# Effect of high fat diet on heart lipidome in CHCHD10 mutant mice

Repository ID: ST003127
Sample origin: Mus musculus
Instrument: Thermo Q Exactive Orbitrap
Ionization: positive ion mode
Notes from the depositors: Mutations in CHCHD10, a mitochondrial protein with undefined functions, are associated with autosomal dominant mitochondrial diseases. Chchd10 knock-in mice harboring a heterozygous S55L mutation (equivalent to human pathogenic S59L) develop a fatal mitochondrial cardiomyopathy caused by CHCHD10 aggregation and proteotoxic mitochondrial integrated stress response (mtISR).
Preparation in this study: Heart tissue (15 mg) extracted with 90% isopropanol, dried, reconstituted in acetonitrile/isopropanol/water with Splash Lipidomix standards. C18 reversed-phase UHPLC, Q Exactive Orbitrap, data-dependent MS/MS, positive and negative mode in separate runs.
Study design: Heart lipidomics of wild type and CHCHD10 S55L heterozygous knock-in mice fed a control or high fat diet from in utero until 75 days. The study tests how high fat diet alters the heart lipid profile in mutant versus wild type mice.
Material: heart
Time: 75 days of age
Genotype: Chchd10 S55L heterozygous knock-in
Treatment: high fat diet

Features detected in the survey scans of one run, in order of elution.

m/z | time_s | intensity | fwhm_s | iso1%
811.6029 | 1511 | 4.0e5 | 8 | -
1017.9058 | 1511 | 3.9e5 | 10 | -
964.8709 | 1512 | 4.6e6 | 11 | 81
633.5810 | 1512 | 1.7e6 | 10 | 52
566.5587 | 1512 | 9.5e5 | 7 | -
1022.7949 | 1512 | 6.4e5 | 10 | 62
969.8219 | 1512 | 5.2e5 | 8 | 89
482.4055 | 1512 | 4.8e5 | 138 | -
976.9249 | 1514 | 4.6e6 | 10 | 71
607.5657 | 1514 | 2.2e6 | 8 | 57
388.3421 | 1514 | 7.4e5 | 159 | -
744.5528 | 1514 | 3.5e5 | 20 | -
927.7753 | 1515 | 2.4e6 | 10 | 60
923.8400 | 1515 | 6.9e5 | 11 | -
580.5374 | 1515 | 6.4e5 | 7 | -
1044.9263 | 1515 | 4.1e5 | 12 | 69
980.8103 | 1515 | 4.0e5 | 11 | -
948.8899 | 1516 | 4.3e6 | 13 | 52
964.9214 | 1516 | 1.3e6 | 10 | 63
897.8184 | 1516 | 8.0e5 | 19 | 55
888.7999 | 1516 | 6.4e5 | 21 | -
593.5858 | 1516 | 4.8e5 | 11 | -
510.5606 | 1516 | 3.7e5 | 8 | -
1024.9631 | 1516 | 3.6e5 | 10 | -
969.7608 | 1516 | 3.5e5 | 7 | -
1010.9067 | 1517 | 2.5e6 | 20 | 69
885.7855 | 1517 | 2.0e6 | 10 | 62
993.9042 | 1517 | 1.3e6 | 22 | -
1036.9232 | 1517 | 1.2e6 | 13 | 63
996.7800 | 1517 | 1.1e6 | 10 | 61
1157.0404 | 1517 | 1.1e6 | 8 | 78
1132.0273 | 1517 | 6.5e5 | 7 | -
864.7980 | 1517 | 6.0e5 | 6 | -
1183.0557 | 1517 | 5.7e5 | 8 | 82
1131.0238 | 1517 | 5.6e5 | 10 | -
970.7647 | 1517 | 3.7e5 | 8 | -
863.7879 | 1517 | 3.3e5 | 16 | -
926.7637 | 1517 | 3.0e5 | 18 | -
1076.9048 | 1517 | 2.6e5 | 7 | -
993.7505 | 1517 | 2.6e5 | 8 | -
966.8839 | 1518 | 5.2e6 | 13 | 70
1127.0599 | 1518 | 1.3e6 | 8 | 94
550.6289 | 1518 | 3.3e5 | 127 | -
512.4155 | 1518 | 2.8e5 | 31 | -
606.6539 | 1518 | 2.4e5 | 5 | -
919.8060 | 1520 | 1.1e6 | 11 | 60
850.8200 | 1520 | 8.8e5 | 10 | 68
971.8376 | 1520 | 7.6e5 | 13 | 75
737.0578 | 1520 | 6.9e5 | 137 | -
889.8034 | 1520 | 3.4e5 | 23 | -
577.5548 | 1520 | 2.8e5 | 8 | -
972.8930 | 1521 | 5.1e6 | 12 | 63
945.8230 | 1521 | 1.3e6 | 11 | 69
662.9482 | 1521 | 8.6e5 | 141 | -
998.9043 | 1521 | 7.2e5 | 13 | 74
977.8485 | 1521 | 4.9e5 | 8 | -
862.7856 | 1521 | 4.5e5 | 18 | -
618.5130 | 1521 | 4.5e5 | 132 | -
836.7680 | 1521 | 3.9e5 | 17 | -
824.8064 | 1521 | 2.9e5 | 10 | 56
1015.8663 | 1521 | 2.5e5 | 6 | -
878.7264 | 1521 | 2.5e5 | 12 | -
855.7401 | 1522 | 1.5e6 | 28 | 58
880.7464 | 1522 | 1.1e6 | 25 | -
933.7883 | 1522 | 6.2e5 | 18 | -
936.8011 | 1522 | 5.0e5 | 14 | -
796.7369 | 1522 | 4.0e5 | 18 | 49
341.3049 | 1522 | 3.2e5 | 99 | -
570.4577 | 1522 | 2.8e5 | 125 | -
1025.9659 | 1522 | 2.5e5 | 8 | -
860.7673 | 1522 | 2.4e5 | 17 | -
675.6773 | 1523 | 2.1e6 | 7 | 48
668.6333 | 1523 | 1.1e6 | 7 | 53
680.6329 | 1523 | 9.1e5 | 6 | 47
1026.9946 | 1523 | 6.5e5 | 6 | 62
903.7426 | 1523 | 4.8e5 | 23 | 72
738.0588 | 1523 | 3.9e5 | 121 | -
739.0561 | 1523 | 3.2e5 | 125 | -
858.8269 | 1524 | 1.1e6 | 8 | 68
895.8502 | 1524 | 9.5e5 | 12 | 44
673.5885 | 1524 | 4.8e5 | 7 | 41
645.6165 | 1524 | 2.4e5 | 8 | -
1012.9231 | 1526 | 2.2e6 | 11 | 79
832.8105 | 1526 | 1.5e6 | 7 | 53
853.7244 | 1526 | 6.3e5 | 24 | 66
750.5591 | 1526 | 5.3e5 | 130 | 47
660.9529 | 1526 | 4.1e5 | 129 | -
676.9992 | 1526 | 3.7e5 | 69 | -
837.7694 | 1526 | 3.7e5 | 13 | -
1056.9873 | 1526 | 3.0e5 | 11 | 74
386.3775 | 1526 | 2.7e5 | 6 | -
895.8082 | 1527 | 3.0e6 | 10 | 57
991.8653 | 1527 | 1.5e6 | 10 | 27
921.8225 | 1527 | 1.1e6 | 11 | 59
619.6023 | 1527 | 8.2e5 | 10 | 42
873.8257 | 1527 | 7.9e5 | 8 | 75
974.9491 | 1527 | 7.1e5 | 8 | 87
806.7960 | 1527 | 6.9e5 | 10 | 57
1018.9152 | 1527 | 5.5e5 | 14 | 98
1159.0552 | 1527 | 4.1e5 | 15 | -
1000.9668 | 1527 | 3.5e5 | 7 | -
899.8395 | 1527 | 2.7e5 | 11 | -
565.5550 | 1528 | 5.7e6 | 8 | 43
965.8491 | 1528 | 2.6e6 | 10 | 36
847.8104 | 1528 | 1.9e6 | 8 | 66
992.9015 | 1528 | 1.6e6 | 22 | -
948.9315 | 1528 | 1.3e6 | 8 | 66
617.5864 | 1528 | 9.7e5 | 12 | 51
1044.9869 | 1528 | 9.0e5 | 10 | 63
885.7681 | 1528 | 7.5e5 | 6 | -
1030.9717 | 1528 | 6.7e5 | 17 | 73
661.9523 | 1528 | 5.3e5 | 129 | -
663.9490 | 1528 | 4.7e5 | 125 | -
1071.0011 | 1528 | 4.5e5 | 10 | 62
537.5229 | 1529 | 9.0e5 | 8 | 38
981.8235 | 1529 | 3.9e5 | 8 | 64
736.0621 | 1529 | 3.7e5 | 121 | -
661.6126 | 1529 | 2.6e5 | 7 | -
929.7560 | 1529 | 2.4e5 | 14 | -
838.8217 | 1530 | 6.1e6 | 7 | 60
922.9160 | 1530 | 2.9e5 | 7 | -
939.8320 | 1532 | 2.2e6 | 8 | 56
843.7770 | 1532 | 1.5e6 | 8 | 68
1018.9711 | 1532 | 9.3e5 | 8 | 68
765.5776 | 1532 | 6.8e5 | 147 | 30
821.7919 | 1532 | 6.0e5 | 7 | 59
973.8532 | 1532 | 5.8e5 | 12 | -
1185.0710 | 1532 | 4.3e5 | 12 | 68
1005.9603 | 1532 | 3.9e5 | 12 | 41
846.8276 | 1532 | 3.6e5 | 12 | -
735.0625 | 1532 | 3.2e5 | 127 | -
872.8389 | 1532 | 3.1e5 | 13 | -
664.9462 | 1532 | 2.9e5 | 125 | -
633.5813 | 1532 | 2.9e5 | 7 | -
1024.8135 | 1532 | 2.4e5 | 6 | -
909.8654 | 1533 | 3.8e6 | 8 | 39
968.8994 | 1533 | 3.2e6 | 13 | 73
994.9147 | 1533 | 1.4e6 | 16 | 74
664.4571 | 1533 | 7.0e5 | 141 | -
913.8154 | 1533 | 6.3e5 | 7 | -
884.8430 | 1533 | 6.1e5 | 10 | 59
1020.9296 | 1533 | 4.2e5 | 17 | -
1160.0595 | 1533 | 4.1e5 | 8 | -
529.4404 | 1533 | 3.5e5 | 125 | -
955.8073 | 1533 | 3.1e5 | 7 | 75
915.8167 | 1533 | 2.9e5 | 21 | -
415.2114 | 1533 | 2.7e5 | 116 | -
1194.1091 | 1533 | 2.6e5 | 7 | -
999.8680 | 1533 | 2.4e5 | 18 | 63
942.8826 | 1535 | 3.5e6 | 24 | 74
1000.9227 | 1535 | 7.4e5 | 13 | 74
632.5286 | 1535 | 5.9e5 | 130 | 47
892.8265 | 1535 | 3.8e5 | 11 | -
974.8581 | 1535 | 3.5e5 | 15 | -
820.8109 | 1535 | 3.0e5 | 11 | -
947.8371 | 1536 | 5.6e5 | 23 | 77
1038.9371 | 1536 | 5.5e5 | 15 | 82
1021.9348 | 1536 | 3.1e5 | 21 | -
974.9088 | 1538 | 2.4e6 | 13 | 72
923.8813 | 1538 | 4.8e5 | 19 | 76
878.8520 | 1539 | 3.3e5 | 7 | 64
949.8974 | 1540 | 1.5e6 | 13 | 41
886.8588 | 1541 | 3.8e5 | 12 | 56
975.8683 | 1541 | 2.9e5 | 11 | 49
970.9146 | 1543 | 1.2e6 | 18 | 68
501.4089 | 1543 | 2.7e5 | 119 | -
695.0108 | 1543 | 2.4e5 | 134 | -
944.9005 | 1544 | 2.7e6 | 12 | 79
860.8426 | 1544 | 1.1e6 | 10 | 68
645.6177 | 1544 | 5.9e5 | 10 | 53
865.8016 | 1544 | 3.1e5 | 17 | 52
918.8844 | 1545 | 5.9e6 | 11 | 69
1014.9403 | 1545 | 1.5e6 | 11 | 68
923.8394 | 1545 | 1.4e6 | 10 | 59
834.8270 | 1545 | 1.4e6 | 9 | 56
839.7832 | 1545 | 4.0e5 | 7 | 36
1040.9536 | 1545 | 3.4e5 | 12 | 66
901.8561 | 1545 | 3.1e5 | 10 | -
1002.9816 | 1545 | 2.8e5 | 10 | 80
619.6023 | 1546 | 1.6e6 | 10 | 45
949.8544 | 1546 | 5.8e5 | 11 | 65
808.8109 | 1546 | 4.5e5 | 10 | 56
875.8413 | 1546 | 4.0e5 | 6 | 67
988.9253 | 1547 | 4.7e6 | 10 | 72
897.8237 | 1547 | 2.0e6 | 9 | 58
993.8812 | 1547 | 5.4e5 | 10 | 63
976.9651 | 1547 | 4.7e5 | 9 | 54
913.7994 | 1547 | 2.7e5 | 9 | -
593.5867 | 1549 | 1.6e6 | 9 | 42
962.9095 | 1550 | 3.8e6 | 10 | 64
866.8535 | 1550 | 2.9e6 | 9 | 57
871.8084 | 1550 | 9.2e5 | 9 | 51
967.8652 | 1550 | 5.5e5 | 10 | 37
938.8947 | 1550 | 4.9e5 | 12 | 52
515.4255 | 1550 | 3.9e5 | 114 | -
1022.9468 | 1550 | 3.7e5 | 13 | 62
874.8578 | 1550 | 2.9e5 | 13 | -
996.9313 | 1551 | 8.8e5 | 12 | 62
912.8760 | 1551 | 3.1e5 | 12 | 79
848.8414 | 1553 | 3.6e5 | 15 | 56
1002.9406 | 1556 | 4.3e5 | 11 | 73
951.9139 | 1556 | 3.3e5 | 16 | 46
977.9292 | 1558 | 3.9e5 | 14 | -
972.9331 | 1562 | 9.5e5 | 11 | 65
888.8749 | 1562 | 3.9e5 | 12 | 67
1042.9719 | 1562 | 3.1e5 | 12 | 67
946.9171 | 1563 | 2.3e6 | 10 | 68
951.8718 | 1563 | 5.5e5 | 10 | 71
862.8593 | 1565 | 7.9e5 | 10 | 60
647.6341 | 1565 | 4.8e5 | 10 | 48
1016.9565 | 1566 | 6.3e5 | 11 | 72
920.9008 | 1567 | 2.0e6 | 10 | 68
925.8560 | 1567 | 6.4e5 | 9 | 57
621.6186 | 1568 | 3.2e5 | 10 | 47
836.8428 | 1568 | 3.1e5 | 10 | 55
894.8853 | 1570 | 6.4e5 | 10 | 74
991.9446 | 1570 | 4.8e5 | 12 | 39
890.8909 | 1583 | 3.3e5 | 13 | 64
1097.0218 | 1584 | 2.4e5 | 10 | 78
974.9494 | 1586 | 4.1e5 | 11 | 69
948.9332 | 1588 | 4.6e5 | 10 | 70
1125.0534 | 1607 | 5.8e5 | 10 | 87
1099.0377 | 1607 | 3.3e5 | 11 | 79
1127.0691 | 1631 | 3.8e5 | 13 | 87
1153.0847 | 1631 | 3.0e5 | 11 | 84
365.1057 | 1642 | 3.9e5 | 10 | 10
553.3904 | 1643 | 5.6e5 | 84 | 36
926.8163 | 1643 | 5.0e5 | 6 | 75
854.7288 | 1643 | 2.7e5 | 6 | -
901.8044 | 1645 | 1.8e6 | 7 | -
907.7718 | 1645 | 1.6e6 | 7 | 55
881.7565 | 1645 | 1.5e6 | 7 | 62
905.7572 | 1645 | 1.2e6 | 7 | 57
879.7414 | 1645 | 1.1e6 | 7 | 59
393.2976 | 1645 | 6.4e5 | 16 | 21
855.7411 | 1645 | 4.5e5 | 7 | 67
903.7453 | 1645 | 4.0e5 | 7 | 72
853.7258 | 1645 | 3.1e5 | 7 | -
447.9040 | 1645 | 3.1e5 | 12 | -
877.7268 | 1645 | 2.8e5 | 6 | 72
515.8921 | 1645 | 2.6e5 | 7 | -
897.7303 | 1646 | 1.8e6 | 12 | -
924.7494 | 1646 | 1.2e6 | 12 | 75
430.9138 | 1646 | 9.1e5 | 10 | 7
497.4798 | 1646 | 6.7e5 | 7 | 75
362.9263 | 1646 | 6.6e5 | 10 | -
498.9015 | 1646 | 6.2e5 | 9 | -
566.8890 | 1646 | 5.9e5 | 6 | -
702.8639 | 1646 | 5.8e5 | 7 | -
871.7151 | 1646 | 5.7e5 | 11 | 52
899.7404 | 1646 | 5.3e5 | 12 | 38
634.8763 | 1646 | 4.5e5 | 6 | -
770.8512 | 1646 | 4.4e5 | 6 | -
395.4109 | 1646 | 4.2e5 | 7 | 23
993.9528 | 1646 | 3.7e5 | 7 | 69
838.8391 | 1646 | 3.6e5 | 6 | -
906.8277 | 1646 | 3.1e5 | 4 | -
583.8795 | 1646 | 2.7e5 | 9 | -
719.8541 | 1646 | 2.6e5 | 9 | -
569.3644 | 1646 | 2.5e5 | 7 | -
870.7038 | 1646 | 2.4e5 | 13 | -
331.9888 | 1647 | 4.8e5 | 7 | 74
608.8770 | 1648 | 3.1e5 | 10 | -
409.2714 | 1650 | 3.4e5 | 10 | 29
540.8899 | 1650 | 2.6e5 | 9 | -
776.7590 | 1651 | 4.0e5 | 15 | 94
776.5915 | 1651 | 3.3e5 | 11 | 185
902.8152 | 1652 | 4.8e6 | 9 | 61
900.8000 | 1652 | 4.4e6 | 9 | 63
876.7997 | 1652 | 4.3e6 | 9 | 64
921.7302 | 1652 | 2.1e6 | 12 | 56
923.7457 | 1652 | 2.0e6 | 12 | -
898.7847 | 1652 | 2.0e6 | 9 | 60
895.7149 | 1652 | 1.5e6 | 12 | 64
850.7842 | 1652 | 1.4e6 | 9 | 57
872.7691 | 1652 | 1.3e6 | 9 | 68
898.7337 | 1652 | 1.0e6 | 12 | -
919.7139 | 1652 | 8.3e5 | 6 | 59
932.1094 | 1652 | 7.8e5 | 14 | -
893.6995 | 1652 | 5.3e5 | 6 | 61
927.8167 | 1652 | 5.3e5 | 10 | -
896.7690 | 1652 | 4.7e5 | 11 | 61
903.7442 | 1652 | 4.3e5 | 6 | -
869.6993 | 1652 | 4.2e5 | 12 | -
1119.0343 | 1652 | 4.2e5 | 12 | -
1118.7489 | 1652 | 3.8e5 | 9 | 68
922.7851 | 1652 | 3.4e5 | 10 | 59
1164.1331 | 1652 | 3.2e5 | 7 | 177
931.5067 | 1652 | 3.2e5 | 12 | -
1121.3190 | 1652 | 3.1e5 | 12 | -
947.7449 | 1652 | 2.9e5 | 11 | 54
1119.1777 | 1652 | 2.9e5 | 11 | -
1121.4626 | 1652 | 2.9e5 | 7 | 30
950.8152 | 1652 | 2.8e5 | 10 | 72
1116.4637 | 1652 | 2.8e5 | 12 | 35
795.6316 | 1652 | 2.7e5 | 11 | -
600.5062 | 1652 | 2.6e5 | 10 | -
1168.3819 | 1652 | 2.4e5 | 14 | 149
760.5837 | 1653 | 5.0e6 | 6 | 42
784.5835 | 1653 | 4.9e6 | 6 | 48
874.7847 | 1653 | 3.7e6 | 9 | 57
834.5994 | 1653 | 3.5e6 | 6 | 51
836.6140 | 1653 | 2.0e6 | 6 | 55
768.5533 | 1653 | 1.8e6 | 6 | 40
734.5687 | 1653 | 1.7e6 | 6 | 46
744.5535 | 1653 | 1.3e6 | 6 | 45
792.5524 | 1653 | 1.2e6 | 6 | 52
848.7690 | 1653 | 1.1e6 | 9 | 68
814.6301 | 1653 | 9.8e5 | 6 | 43
794.5669 | 1653 | 7.1e5 | 6 | 53
787.6667 | 1653 | 6.4e5 | 7 | 54
930.8464 | 1653 | 6.1e5 | 10 | 54
813.6860 | 1653 | 6.1e5 | 7 | 50
759.6343 | 1653 | 6.0e5 | 6 | 42
731.6055 | 1653 | 5.9e5 | 6 | 42
931.7086 | 1653 | 5.6e5 | 14 | 49
932.3098 | 1653 | 5.5e5 | 14 | -
924.7997 | 1653 | 5.3e5 | 10 | 65
815.6971 | 1653 | 4.5e5 | 7 | 38
766.5364 | 1653 | 4.5e5 | 6 | 46
812.6550 | 1653 | 4.2e5 | 10 | -
753.6129 | 1653 | 3.9e5 | 5 | -
846.7532 | 1653 | 3.8e5 | 9 | 55
1168.6327 | 1653 | 3.7e5 | 11 | -
935.3081 | 1653 | 3.7e5 | 12 | 39
638.5714 | 1653 | 3.6e5 | 7 | 33
816.5751 | 1653 | 3.6e5 | 5 | 39
780.5514 | 1653 | 3.6e5 | 5 | -
779.2568 | 1653 | 3.6e5 | 6 | 48
1116.8921 | 1653 | 3.5e5 | 10 | -
752.5580 | 1653 | 3.4e5 | 6 | 34
792.5888 | 1653 | 3.3e5 | 6 | 54
800.5785 | 1653 | 3.1e5 | 5 | -
790.5703 | 1653 | 2.7e5 | 6 | 58
934.9088 | 1653 | 2.7e5 | 12 | 80
603.5348 | 1653 | 2.6e5 | 7 | 36
740.5219 | 1653 | 2.6e5 | 5 | 26
1116.6057 | 1653 | 2.6e5 | 14 | 23
1121.1761 | 1653 | 2.5e5 | 14 | 29
824.5514 | 1653 | 2.4e5 | 6 | -
806.5683 | 1654 | 5.1e6 | 6 | 53
808.5822 | 1654 | 2.9e6 | 6 | 49
524.3709 | 1654 | 1.5e6 | 5 | -
703.5741 | 1654 | 1.5e6 | 5 | 40
832.5831 | 1654 | 1.0e6 | 7 | 60
928.8312 | 1654 | 7.3e5 | 11 | 67
931.9088 | 1654 | 7.3e5 | 14 | 18
904.5904 | 1654 | 5.8e5 | 5 | 50
520.3390 | 1654 | 5.5e5 | 9 | -
1164.3835 | 1654 | 4.2e5 | 12 | 145
627.5347 | 1654 | 4.1e5 | 6 | 51
764.5213 | 1654 | 3.6e5 | 5 | 51
636.5558 | 1654 | 3.4e5 | 7 | 39
756.5527 | 1654 | 3.2e5 | 6 | 42
1118.8912 | 1654 | 3.2e5 | 15 | -
1119.3191 | 1654 | 2.9e5 | 12 | -
935.5080 | 1654 | 2.8e5 | 7 | -
738.6462 | 1654 | 2.8e5 | 4 | -
1116.7487 | 1654 | 2.5e5 | 12 | 27
838.5590 | 1654 | 2.4e5 | 6 | 43
830.5684 | 1656 | 7.3e5 | 9 | 36
926.8150 | 1656 | 5.6e5 | 12 | -
932.5101 | 1656 | 3.3e5 | 14 | -
